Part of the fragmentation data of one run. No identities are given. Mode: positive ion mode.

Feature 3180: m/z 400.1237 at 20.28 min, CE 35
strong (>30%): 152.181
weak (<5%): 378.299 382.080

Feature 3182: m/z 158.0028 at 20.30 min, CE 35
strong (>30%): 97.018 116.976
medium (5-30%): 107.052 115.030 118.067 128.988 141.081
weak (<5%): 139.105

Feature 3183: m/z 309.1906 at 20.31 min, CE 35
strong (>30%): 147.106 291.039
medium (5-30%): 117.069 129.155 174.952 180.195 249.081 267.967 276.950 281.113

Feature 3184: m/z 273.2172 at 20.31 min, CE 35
strong (>30%): 231.960 255.058
medium (5-30%): 130.075 186.200 215.124 227.175 245.255 252.041
weak (<5%): 202.140 209.111

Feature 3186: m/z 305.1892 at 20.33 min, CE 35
strong (>30%): 198.125 246.043
medium (5-30%): 287.109
weak (<5%): 263.913

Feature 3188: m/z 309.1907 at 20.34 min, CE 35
strong (>30%): 147.005
medium (5-30%): 129.113 266.942 281.988 290.364 291.154

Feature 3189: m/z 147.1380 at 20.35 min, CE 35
strong (>30%): 119.068 129.096
medium (5-30%): 91.090 124.159 126.059 130.083 141.977
weak (<5%): 111.129 135.927

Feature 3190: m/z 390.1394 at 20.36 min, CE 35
strong (>30%): 284.116 318.981 336.910 354.688
medium (5-30%): 173.170 215.089 229.018 233.032 246.782 318.353

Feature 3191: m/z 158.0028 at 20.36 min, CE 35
strong (>30%): 117.034
medium (5-30%): 107.012

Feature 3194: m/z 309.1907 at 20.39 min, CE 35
strong (>30%): 147.026
medium (5-30%): 129.121 266.884 267.861 281.924 291.031

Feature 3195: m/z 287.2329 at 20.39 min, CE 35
strong (>30%): 132.123 182.171 200.254
medium (5-30%): 130.094 228.197 241.267

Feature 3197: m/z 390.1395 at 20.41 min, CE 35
strong (>30%): 284.098 318.844 337.046 354.713
medium (5-30%): 149.034 173.177 215.147 229.023 233.137 336.273

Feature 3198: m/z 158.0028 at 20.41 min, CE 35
strong (>30%): 117.044
medium (5-30%): 107.019

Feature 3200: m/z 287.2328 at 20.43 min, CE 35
strong (>30%): 182.127 200.145
medium (5-30%): 132.114 183.219 201.231 228.216 241.293
weak (<5%): 269.233

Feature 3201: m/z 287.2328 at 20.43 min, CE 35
strong (>30%): 182.163 200.187
medium (5-30%): 130.120 132.118 183.237 228.152 241.210
weak (<5%): 242.212

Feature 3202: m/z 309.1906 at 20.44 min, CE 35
strong (>30%): 147.096 291.128
medium (5-30%): 174.977 219.755 245.287 251.271 268.032 277.332 281.188 300.164

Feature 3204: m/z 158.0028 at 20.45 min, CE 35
strong (>30%): 116.987
medium (5-30%): 107.037

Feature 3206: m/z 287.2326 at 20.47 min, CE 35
strong (>30%): 132.151 182.187 200.184
medium (5-30%): 228.162 241.235 242.290

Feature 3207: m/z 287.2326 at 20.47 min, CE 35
strong (>30%): 132.126 182.129 200.188
medium (5-30%): 130.088 183.157 228.092 241.280 242.277

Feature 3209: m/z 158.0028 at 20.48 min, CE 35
strong (>30%): 116.996
medium (5-30%): 107.038

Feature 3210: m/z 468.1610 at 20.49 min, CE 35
strong (>30%): 380.205 424.175
medium (5-30%): 362.319 406.256
weak (<5%): 382.309

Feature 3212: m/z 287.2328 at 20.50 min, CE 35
strong (>30%): 132.134 182.139 200.179
medium (5-30%): 130.119 183.222 201.193 228.218 241.265 242.230

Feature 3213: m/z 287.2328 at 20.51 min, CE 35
strong (>30%): 132.158 182.134 200.180
medium (5-30%): 130.109 228.127 241.225 242.156
weak (<5%): 133.132

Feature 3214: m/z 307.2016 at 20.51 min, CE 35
strong (>30%): 120.134 146.146 166.082 192.174 220.131
medium (5-30%): 145.054 164.188 248.054 261.275 265.956

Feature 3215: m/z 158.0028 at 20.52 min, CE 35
strong (>30%): 117.025
medium (5-30%): 106.999

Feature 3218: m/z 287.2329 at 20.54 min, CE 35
strong (>30%): 132.057 182.203 200.163
medium (5-30%): 130.122 183.179 228.170 241.180
weak (<5%): 242.227

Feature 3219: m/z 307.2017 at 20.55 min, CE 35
strong (>30%): 120.149 146.170 166.138 192.106 220.086
medium (5-30%): 164.097 202.129 247.995 261.256 265.924

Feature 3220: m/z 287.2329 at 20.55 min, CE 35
strong (>30%): 132.166 182.166 200.197 241.238
medium (5-30%): 130.082 183.184 201.196 228.151

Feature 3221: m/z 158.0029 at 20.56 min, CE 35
strong (>30%): 116.988
medium (5-30%): 107.029

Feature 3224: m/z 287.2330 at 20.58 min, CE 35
strong (>30%): 182.127 200.168 241.219
medium (5-30%): 130.061 132.140 201.180 228.248 269.125
weak (<5%): 268.222

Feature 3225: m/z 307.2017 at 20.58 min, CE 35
strong (>30%): 120.087 146.159 166.107 192.120 220.148
medium (5-30%): 143.111 164.165 202.227 261.160 265.957

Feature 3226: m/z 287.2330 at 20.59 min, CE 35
strong (>30%): 132.151 182.155 200.200 241.214
medium (5-30%): 130.084 183.231 228.158 229.212

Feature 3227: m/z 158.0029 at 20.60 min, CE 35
strong (>30%): 117.049
medium (5-30%): 107.018

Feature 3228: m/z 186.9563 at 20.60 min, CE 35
strong (>30%): 114.987 145.968
medium (5-30%): 97.074 125.006 129.051 142.913 163.997

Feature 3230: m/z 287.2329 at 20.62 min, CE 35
strong (>30%): 132.135 182.138 200.142 241.199 269.108
medium (5-30%): 130.127 183.173 228.096 231.115 242.247

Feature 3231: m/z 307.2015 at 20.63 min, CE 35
strong (>30%): 120.126 146.164 166.112 192.095 220.163 265.938
medium (5-30%): 143.158 164.062 261.194 289.223

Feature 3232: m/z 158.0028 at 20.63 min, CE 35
strong (>30%): 117.063
medium (5-30%): 107.056

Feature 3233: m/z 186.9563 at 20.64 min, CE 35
strong (>30%): 114.989 145.961
medium (5-30%): 97.080 125.059 129.066 143.002 163.953

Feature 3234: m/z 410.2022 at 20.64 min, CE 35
strong (>30%): 374.870 392.790
medium (5-30%): 248.954 339.122 357.026 364.049 374.160 379.257 391.043 391.711

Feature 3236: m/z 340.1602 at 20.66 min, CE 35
strong (>30%): 304.813
medium (5-30%): 230.916 248.890 286.968 321.114
weak (<5%): 105.133

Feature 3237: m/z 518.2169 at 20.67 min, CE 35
strong (>30%): 389.108
medium (5-30%): 162.158 179.176 308.075 443.159
weak (<5%): 286.155

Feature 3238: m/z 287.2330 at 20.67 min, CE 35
strong (>30%): 132.148 182.147 200.176 241.286 268.997
medium (5-30%): 130.139 158.126 228.220 230.998 270.254

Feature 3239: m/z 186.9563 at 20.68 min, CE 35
strong (>30%): 145.959
medium (5-30%): 97.123 115.054 125.093 128.997 143.018 163.972

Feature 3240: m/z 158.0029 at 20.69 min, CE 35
strong (>30%): 117.019
medium (5-30%): 107.110

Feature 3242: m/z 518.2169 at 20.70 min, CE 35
strong (>30%): 389.115
medium (5-30%): 179.044 308.098 390.184
weak (<5%): 162.034 286.137 443.229

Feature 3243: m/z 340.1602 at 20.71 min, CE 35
strong (>30%): 304.868
medium (5-30%): 231.028 249.152 287.069 304.033
weak (<5%): 105.061

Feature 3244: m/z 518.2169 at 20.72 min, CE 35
strong (>30%): 389.118
medium (5-30%): 162.035 179.081 308.059 390.221
weak (<5%): 286.149

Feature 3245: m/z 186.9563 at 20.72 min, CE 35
strong (>30%): 145.934
medium (5-30%): 97.089 115.065 124.998 128.972 143.042 163.906
weak (<5%): 169.085

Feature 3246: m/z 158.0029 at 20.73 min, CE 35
strong (>30%): 117.009
medium (5-30%): 107.030

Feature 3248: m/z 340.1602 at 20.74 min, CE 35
strong (>30%): 230.998 304.898
medium (5-30%): 248.997 286.971 304.238 321.116
weak (<5%): 127.135

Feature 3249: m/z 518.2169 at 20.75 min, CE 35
strong (>30%): 389.063
medium (5-30%): 162.151 179.171 286.094 308.086
weak (<5%): 193.175 443.273

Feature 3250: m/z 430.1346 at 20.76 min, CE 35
strong (>30%): 394.978 412.756
medium (5-30%): 377.015 394.239 412.137

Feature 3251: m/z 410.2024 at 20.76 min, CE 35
strong (>30%): 374.946 392.688
medium (5-30%): 249.164 356.854 391.286 391.954

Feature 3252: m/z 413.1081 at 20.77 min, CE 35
strong (>30%): 394.976
medium (5-30%): 353.253 377.196 394.060
weak (<5%): 359.008

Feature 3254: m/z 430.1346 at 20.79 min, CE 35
strong (>30%): 394.912 412.697
medium (5-30%): 377.027

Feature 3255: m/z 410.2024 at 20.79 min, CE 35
strong (>30%): 375.092 392.716
medium (5-30%): 248.989 356.944 374.435 391.883
weak (<5%): 338.962

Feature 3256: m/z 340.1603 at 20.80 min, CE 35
strong (>30%): 230.914 304.977
medium (5-30%): 249.031 286.997 304.163
weak (<5%): 105.127 127.102

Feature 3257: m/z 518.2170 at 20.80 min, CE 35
strong (>30%): 389.106
medium (5-30%): 162.037 179.045 286.144 308.032

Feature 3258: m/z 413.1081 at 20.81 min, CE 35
strong (>30%): 395.020
medium (5-30%): 283.230 353.293 377.083 394.253
weak (<5%): 147.164 358.973

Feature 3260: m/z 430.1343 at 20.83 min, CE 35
strong (>30%): 394.982 412.771
medium (5-30%): 376.986 394.308 412.135

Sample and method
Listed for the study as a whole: Physcomitrium patens, blank sample
Mass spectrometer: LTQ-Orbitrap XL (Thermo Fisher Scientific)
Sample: tissue: gametophore; strain: Gransden; organism: Physcomitrium patens
Project: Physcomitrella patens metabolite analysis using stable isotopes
